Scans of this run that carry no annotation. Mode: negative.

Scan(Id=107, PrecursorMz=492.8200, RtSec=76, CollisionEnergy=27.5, msms=[
    (51.041,33),
    (52.080,32),
    (56.950,33),
    (77.088,34),
    (91.975,100),
    (92.929,72),
    (94.926,52),
    (241.068,44),
    (269.194,41),
    (281.190,38),
    (281.826,46)
])

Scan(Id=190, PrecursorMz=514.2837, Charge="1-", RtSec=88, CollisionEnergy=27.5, msms=[
    (57.145,5),
    (78.081,1),
    (91.975,1),
    (514.284,100)
])

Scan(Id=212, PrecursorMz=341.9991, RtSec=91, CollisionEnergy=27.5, msms=[
    (63.079,19),
    (91.976,51),
    (101.926,39),
    (124.009,55),
    (227.188,27),
    (254.019,46),
    (298.010,100),
    (315.016,27),
    (342.000,63)
])

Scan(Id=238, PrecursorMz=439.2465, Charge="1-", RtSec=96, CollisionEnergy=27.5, msms=[
    (58.924,33),
    (77.948,41),
    (91.973,100),
    (91.979,46),
    (96.938,41),
    (166.893,47),
    (253.285,49),
    (278.074,48),
    (344.140,42),
    (373.297,43),
    (377.739,46)
])

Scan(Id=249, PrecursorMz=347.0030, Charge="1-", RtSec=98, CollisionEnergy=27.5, msms=[
    (90.934,15),
    (257.008,66),
    (328.992,100),
    (347.003,60)
])

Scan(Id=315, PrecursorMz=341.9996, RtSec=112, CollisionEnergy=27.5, msms=[
    (91.976,23),
    (101.926,25),
    (156.968,18),
    (179.970,17),
    (254.020,45),
    (272.024,15),
    (298.009,100),
    (342.001,41)
])

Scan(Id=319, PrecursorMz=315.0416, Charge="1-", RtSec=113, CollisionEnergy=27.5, msms=[
    (68.960,1),
    (91.974,1),
    (135.031,1),
    (152.853,1),
    (199.031,2),
    (217.197,1),
    (227.062,1),
    (271.052,13),
    (289.063,4),
    (315.042,100)
])

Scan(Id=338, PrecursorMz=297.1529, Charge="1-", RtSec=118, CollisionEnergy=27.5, msms=[
    (183.013,2),
    (262.720,1),
    (297.153,100)
])

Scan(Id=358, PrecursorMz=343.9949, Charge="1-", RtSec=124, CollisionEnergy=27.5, msms=[
    (87.926,4),
    (103.921,22),
    (104.929,9),
    (158.963,13),
    (167.964,5),
    (203.961,3),
    (212.026,6),
    (227.984,21),
    (245.995,14),
    (256.016,50),
    (271.974,6),
    (274.026,6),
    (300.005,100),
    (343.995,61)
])

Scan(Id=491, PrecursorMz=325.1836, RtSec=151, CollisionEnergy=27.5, msms=[
    (91.975,1),
    (183.012,3),
    (325.185,100)
])

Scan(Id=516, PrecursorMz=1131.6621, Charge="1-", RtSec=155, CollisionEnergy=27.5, msms=[
    (91.974,1),
    (152.997,1),
    (224.070,13),
    (242.080,5),
    (259.243,7),
    (279.233,4),
    (283.243,1),
    (303.233,100),
    (327.234,3),
    (504.312,3),
    (528.227,1),
    (528.310,76),
    (552.312,2)
])

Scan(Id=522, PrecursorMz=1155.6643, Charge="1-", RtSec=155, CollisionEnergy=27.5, msms=[
    (91.977,100),
    (123.963,20),
    (141.153,19),
    (208.851,21),
    (303.234,38),
    (324.220,20),
    (553.307,23)
])

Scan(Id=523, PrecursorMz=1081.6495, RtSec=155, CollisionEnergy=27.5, msms=[
    (91.972,65),
    (91.978,100),
    (121.155,30),
    (124.048,31),
    (253.218,89),
    (303.232,61),
    (378.013,32),
    (388.413,32),
    (478.291,80),
    (528.308,87),
    (604.690,37),
    (737.499,38),
    (749.530,36)
])

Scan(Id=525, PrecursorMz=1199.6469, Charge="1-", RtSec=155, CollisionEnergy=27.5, msms=[
    (91.972,18),
    (91.977,34),
    (112.987,100),
    (134.143,17),
    (233.922,16),
    (309.963,16),
    (523.500,17),
    (563.320,16),
    (563.407,16)
])

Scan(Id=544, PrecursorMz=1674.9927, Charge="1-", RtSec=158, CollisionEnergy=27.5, msms=[
    (152.149,26),
    (160.517,24),
    (161.855,27),
    (163.072,31),
    (173.144,31),
    (214.860,34),
    (303.233,100),
    (312.069,42),
    (528.308,82),
    (757.357,50),
    (1449.457,57)
])

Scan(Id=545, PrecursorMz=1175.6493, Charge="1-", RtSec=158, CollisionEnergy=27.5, msms=[
    (89.025,12),
    (91.974,60),
    (112.987,100),
    (175.085,12),
    (322.287,11),
    (328.968,12),
    (633.109,12),
    (710.121,14),
    (726.632,12),
    (766.512,14)
])

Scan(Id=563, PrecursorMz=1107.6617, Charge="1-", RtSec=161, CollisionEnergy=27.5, msms=[
    (78.959,2),
    (91.974,11),
    (168.043,2),
    (224.070,20),
    (242.080,7),
    (259.243,5),
    (279.233,99),
    (303.233,100),
    (394.198,2),
    (468.359,1),
    (504.310,87),
    (528.227,2),
    (528.310,78),
    (528.391,2)
])

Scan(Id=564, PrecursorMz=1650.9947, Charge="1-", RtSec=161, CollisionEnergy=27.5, msms=[
    (211.630,16),
    (219.028,14),
    (259.245,17),
    (279.234,43),
    (303.234,91),
    (437.066,18),
    (504.311,54),
    (528.309,100),
    (591.342,19),
    (610.291,23),
    (628.974,23),
    (810.508,19),
    (892.690,22),
    (1251.971,26)
])

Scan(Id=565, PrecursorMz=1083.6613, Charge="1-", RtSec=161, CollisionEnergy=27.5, msms=[
    (152.997,1),
    (224.070,8),
    (242.080,3),
    (279.233,100),
    (504.310,90)
])

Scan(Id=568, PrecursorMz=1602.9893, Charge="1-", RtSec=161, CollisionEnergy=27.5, msms=[
    (168.044,1),
    (224.070,6),
    (242.080,1),
    (279.233,78),
    (504.310,100),
    (564.336,1),
    (673.362,1),
    (1223.391,1),
    (1387.204,1)
])

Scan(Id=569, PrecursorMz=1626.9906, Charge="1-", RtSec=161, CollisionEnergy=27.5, msms=[
    (224.070,16),
    (279.233,100),
    (280.236,21),
    (303.233,48),
    (304.236,8),
    (431.442,5),
    (504.310,97),
    (505.312,35),
    (528.312,42),
    (529.311,14),
    (690.339,5),
    (905.354,6),
    (1313.083,6),
    (1525.088,7)
])

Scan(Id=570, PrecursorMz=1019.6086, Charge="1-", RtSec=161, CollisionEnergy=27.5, msms=[
    (86.933,2),
    (91.975,6),
    (93.954,2),
    (196.039,17),
    (214.051,3),
    (227.275,2),
    (259.242,5),
    (279.233,22),
    (303.233,100),
    (476.280,6),
    (500.279,33),
    (518.191,3)
])

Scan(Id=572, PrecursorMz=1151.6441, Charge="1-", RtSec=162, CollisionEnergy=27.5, msms=[
    (91.975,24),
    (112.987,100),
    (279.234,16),
    (418.305,5),
    (504.314,13),
    (572.584,5),
    (1029.115,6)
])

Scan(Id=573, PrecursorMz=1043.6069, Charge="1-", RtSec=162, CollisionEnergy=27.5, msms=[
    (75.964,9),
    (91.974,100),
    (120.010,10),
    (164.921,9),
    (303.233,44),
    (500.280,19),
    (710.310,10),
    (757.693,11)
])

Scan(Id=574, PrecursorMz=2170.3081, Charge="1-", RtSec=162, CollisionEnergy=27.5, msms=[
    (171.989,19),
    (253.987,21),
    (279.233,100),
    (303.232,26),
    (394.614,28),
    (504.312,67),
    (528.313,62),
    (814.134,32),
    (1302.001,32),
    (1755.082,37),
    (1768.341,39),
    (2163.642,38)
])

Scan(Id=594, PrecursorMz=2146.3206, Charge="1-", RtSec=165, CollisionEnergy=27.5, msms=[
    (167.186,14),
    (170.811,15),
    (224.072,17),
    (279.233,77),
    (303.233,22),
    (370.750,19),
    (474.342,20),
    (504.310,100),
    (669.818,23),
    (1368.423,25)
])

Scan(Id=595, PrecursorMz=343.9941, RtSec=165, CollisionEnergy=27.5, msms=[
    (91.976,13),
    (99.040,6),
    (103.921,31),
    (146.809,7),
    (158.963,8),
    (227.985,26),
    (245.994,10),
    (256.016,60),
    (259.729,7),
    (271.974,8),
    (272.821,7),
    (274.877,7),
    (300.005,100),
    (343.995,82)
])

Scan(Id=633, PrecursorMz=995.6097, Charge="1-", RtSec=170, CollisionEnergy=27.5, msms=[
    (91.976,44),
    (148.108,13),
    (171.954,14),
    (173.061,14),
    (279.233,100),
    (281.119,13),
    (476.277,53),
    (954.774,16)
])

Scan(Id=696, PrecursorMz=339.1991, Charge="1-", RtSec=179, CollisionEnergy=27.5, msms=[
    (91.977,3),
    (183.012,2),
    (339.200,100)
])

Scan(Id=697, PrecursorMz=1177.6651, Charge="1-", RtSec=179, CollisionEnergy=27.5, msms=[
    (91.976,100),
    (112.987,64),
    (208.028,18),
    (235.965,14),
    (335.207,15),
    (441.206,16),
    (467.675,19)
])

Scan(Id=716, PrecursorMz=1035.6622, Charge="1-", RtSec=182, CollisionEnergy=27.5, msms=[
    (91.974,1),
    (224.070,6),
    (242.080,3),
    (255.233,100),
    (480.310,92)
])

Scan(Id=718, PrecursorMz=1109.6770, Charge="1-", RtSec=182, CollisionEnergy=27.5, msms=[
    (78.095,9),
    (81.005,11),
    (82.921,9),
    (91.972,21),
    (91.978,37),
    (140.825,10),
    (224.070,23),
    (255.233,100),
    (285.261,20),
    (329.248,73),
    (480.310,93),
    (554.326,80),
    (695.602,12),
    (835.749,12)
])

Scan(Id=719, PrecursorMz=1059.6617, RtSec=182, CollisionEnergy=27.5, msms=[
    (91.973,85),
    (91.979,49),
    (196.093,24),
    (202.759,24),
    (223.872,26),
    (255.234,88),
    (279.233,100),
    (315.095,25),
    (318.075,29),
    (418.140,37),
    (480.310,88),
    (504.314,92),
    (543.575,26),
    (894.781,30)
])

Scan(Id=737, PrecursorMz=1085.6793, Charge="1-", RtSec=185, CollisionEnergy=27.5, msms=[
    (91.976,100),
    (97.870,21),
    (123.909,18),
    (138.037,17),
    (144.909,19),
    (149.978,16),
    (255.235,52),
    (305.248,99),
    (480.308,33),
    (530.326,43),
    (658.173,20)
])

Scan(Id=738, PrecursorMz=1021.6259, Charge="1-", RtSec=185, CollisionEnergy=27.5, msms=[
    (89.047,22),
    (91.972,43),
    (91.978,73),
    (108.100,20),
    (133.898,22),
    (170.928,22),
    (285.259,25),
    (329.248,100),
    (335.073,22),
    (526.295,51),
    (852.050,27)
])

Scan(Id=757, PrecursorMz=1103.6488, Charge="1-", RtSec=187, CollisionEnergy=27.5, msms=[
    (91.974,19),
    (112.987,100),
    (162.151,3),
    (255.234,11),
    (299.862,3),
    (480.309,15)
])

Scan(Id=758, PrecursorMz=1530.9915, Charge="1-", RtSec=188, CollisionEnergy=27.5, msms=[
    (224.070,6),
    (242.081,2),
    (255.233,74),
    (480.310,100),
    (540.332,2)
])

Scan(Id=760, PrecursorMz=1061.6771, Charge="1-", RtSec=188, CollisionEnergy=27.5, msms=[
    (91.971,2),
    (91.978,9),
    (224.070,6),
    (242.081,5),
    (255.233,57),
    (281.249,100),
    (426.385,2),
    (479.757,2),
    (480.310,58),
    (506.325,40),
    (721.411,2)
])

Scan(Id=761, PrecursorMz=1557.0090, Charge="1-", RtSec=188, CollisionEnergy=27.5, msms=[
    (179.887,5),
    (189.535,5),
    (224.070,7),
    (231.828,5),
    (244.270,5),
    (250.936,6),
    (255.233,72),
    (281.249,81),
    (394.482,7),
    (480.310,100),
    (506.325,47)
])

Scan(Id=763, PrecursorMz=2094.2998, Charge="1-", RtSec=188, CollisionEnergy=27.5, msms=[
    (253.991,4),
    (255.233,44),
    (256.239,7),
    (295.837,6),
    (393.686,7),
    (480.311,100),
    (481.315,17),
    (534.963,7),
    (639.939,7),
    (725.759,8),
    (901.951,7),
    (978.259,7),
    (1255.761,7),
    (1460.808,8)
])

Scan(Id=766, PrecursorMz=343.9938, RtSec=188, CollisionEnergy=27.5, msms=[
    (62.966,12),
    (81.904,17),
    (87.067,14),
    (91.977,33),
    (103.921,19),
    (158.964,20),
    (227.985,31),
    (239.072,16),
    (244.019,21),
    (256.016,53),
    (300.004,100),
    (343.994,95)
])

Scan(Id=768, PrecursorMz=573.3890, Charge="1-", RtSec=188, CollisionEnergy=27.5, msms=[
    (91.972,2),
    (91.978,2),
    (168.045,1),
    (224.069,3),
    (242.081,2),
    (288.293,100),
    (513.369,14)
])

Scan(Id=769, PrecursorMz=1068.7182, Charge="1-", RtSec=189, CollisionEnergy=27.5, msms=[
    (91.973,10),
    (91.978,15),
    (224.071,8),
    (242.081,7),
    (255.233,48),
    (288.292,100),
    (307.344,9),
    (446.455,7),
    (480.310,60),
    (513.368,56),
    (650.587,8),
    (1065.760,7)
])

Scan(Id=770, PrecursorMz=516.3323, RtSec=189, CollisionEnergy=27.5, msms=[
    (91.972,5),
    (91.977,4),
    (107.122,3),
    (152.997,15),
    (227.034,4),
    (280.176,3),
    (288.293,100),
    (288.325,5),
    (516.330,22)
])

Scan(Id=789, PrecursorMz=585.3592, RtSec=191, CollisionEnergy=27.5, msms=[
    (60.000,4),
    (61.974,4),
    (89.025,100),
    (90.029,13),
    (91.976,49),
    (152.997,6),
    (165.191,5),
    (255.233,6),
    (256.237,10),
    (357.931,6),
    (480.304,5),
    (481.312,8)
])

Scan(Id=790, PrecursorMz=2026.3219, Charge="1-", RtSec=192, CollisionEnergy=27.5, msms=[
    (199.955,1),
    (213.938,1),
    (224.071,3),
    (228.400,1),
    (255.233,50),
    (256.237,3),
    (258.806,2),
    (338.886,2),
    (480.310,100),
    (480.382,3),
    (480.412,2),
    (481.314,14),
    (750.720,2),
    (1000.124,2)
])

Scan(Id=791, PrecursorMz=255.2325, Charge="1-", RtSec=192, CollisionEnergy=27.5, msms=[
    (91.977,2),
    (255.233,100)
])

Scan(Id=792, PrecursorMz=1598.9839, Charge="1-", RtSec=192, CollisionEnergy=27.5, msms=[
    (112.987,100),
    (112.993,21),
    (173.315,12),
    (178.153,14),
    (198.277,14),
    (255.233,46),
    (373.577,17),
    (385.828,19),
    (421.001,19),
    (480.310,70),
    (719.361,21),
    (733.751,20),
    (752.133,21),
    (1061.780,20)
])

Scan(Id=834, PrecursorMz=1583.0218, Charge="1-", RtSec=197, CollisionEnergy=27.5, msms=[
    (181.117,5),
    (224.070,7),
    (231.702,5),
    (255.233,20),
    (281.249,60),
    (293.728,5),
    (300.472,5),
    (365.787,7),
    (402.571,7),
    (416.916,6),
    (480.309,36),
    (506.325,100),
    (576.076,8),
    (591.496,6)
])

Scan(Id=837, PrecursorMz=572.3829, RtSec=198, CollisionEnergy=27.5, msms=[
    (56.931,2),
    (59.994,1),
    (91.977,4),
    (168.044,2),
    (224.070,9),
    (287.287,100),
    (287.320,3),
    (315.247,2),
    (333.340,2),
    (428.427,2),
    (512.362,26),
    (520.816,2),
    (522.259,2)
])

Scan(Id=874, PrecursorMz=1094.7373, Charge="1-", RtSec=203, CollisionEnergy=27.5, msms=[
    (91.975,52),
    (210.100,25),
    (224.068,30),
    (256.310,22),
    (281.248,100),
    (288.292,93),
    (506.326,75),
    (513.369,65),
    (608.742,23),
    (755.111,25),
    (875.789,23),
    (1083.675,30)
])

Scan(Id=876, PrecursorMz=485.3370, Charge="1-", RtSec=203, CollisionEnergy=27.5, msms=[
    (140.013,2),
    (196.039,12),
    (214.049,2),
    (288.293,100),
    (485.338,8)
])

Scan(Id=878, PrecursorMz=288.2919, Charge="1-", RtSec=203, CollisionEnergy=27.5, msms=[
    (90.946,4),
    (91.975,6),
    (144.191,4),
    (227.921,5),
    (288.293,100)
])

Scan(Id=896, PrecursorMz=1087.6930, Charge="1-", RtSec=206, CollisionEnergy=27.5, msms=[
    (91.975,100),
    (177.955,16),
    (224.068,17),
    (231.857,16),
    (281.250,97),
    (506.326,90),
    (517.276,21),
    (523.693,17),
    (1031.629,17)
])

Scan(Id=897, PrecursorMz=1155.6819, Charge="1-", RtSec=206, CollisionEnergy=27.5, msms=[
    (91.975,100),
    (112.987,82),
    (192.245,39),
    (246.131,33),
    (315.318,42),
    (434.334,37),
    (670.582,37),
    (897.216,36)
])

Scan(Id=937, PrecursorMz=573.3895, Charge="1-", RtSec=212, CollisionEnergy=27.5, msms=[
    (68.965,3),
    (91.977,10),
    (224.070,12),
    (288.293,100),
    (350.347,4),
    (442.916,5),
    (513.370,25)
])

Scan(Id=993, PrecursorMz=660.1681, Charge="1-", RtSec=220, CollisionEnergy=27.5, msms=[
    (66.910,6),
    (89.954,2),
    (91.972,5),
    (91.978,6),
    (273.795,3),
    (314.845,3),
    (511.159,19),
    (526.186,20),
    (570.171,40),
    (592.161,3),
    (602.163,100)
])

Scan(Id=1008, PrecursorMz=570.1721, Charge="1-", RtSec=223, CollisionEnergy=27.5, msms=[
    (53.034,8),
    (54.902,9),
    (91.972,12),
    (91.977,27),
    (125.985,10),
    (459.506,12),
    (498.151,17),
    (511.160,100),
    (526.182,46),
    (570.178,22)
])

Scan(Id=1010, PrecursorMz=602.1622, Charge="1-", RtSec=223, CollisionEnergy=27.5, msms=[
    (63.995,68),
    (141.976,77),
    (363.928,100),
    (368.037,83),
    (434.381,89),
    (570.178,92)
])

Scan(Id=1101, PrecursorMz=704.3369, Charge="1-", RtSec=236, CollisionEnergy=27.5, msms=[
    (59.922,26),
    (78.027,26),
    (91.973,100),
    (112.987,98),
    (497.084,30)
])

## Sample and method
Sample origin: Mus musculus
Instrument: Thermo Q Exactive Orbitrap
Treatment: dimethyl fumarate
Material: blood plasma
Medium: high-fat diet
Sample: chromatography: Reversed phase; Thermo Acclaim C30 (150 x 2.1mm,3um); sample source: Plasma; diet: HFD
Data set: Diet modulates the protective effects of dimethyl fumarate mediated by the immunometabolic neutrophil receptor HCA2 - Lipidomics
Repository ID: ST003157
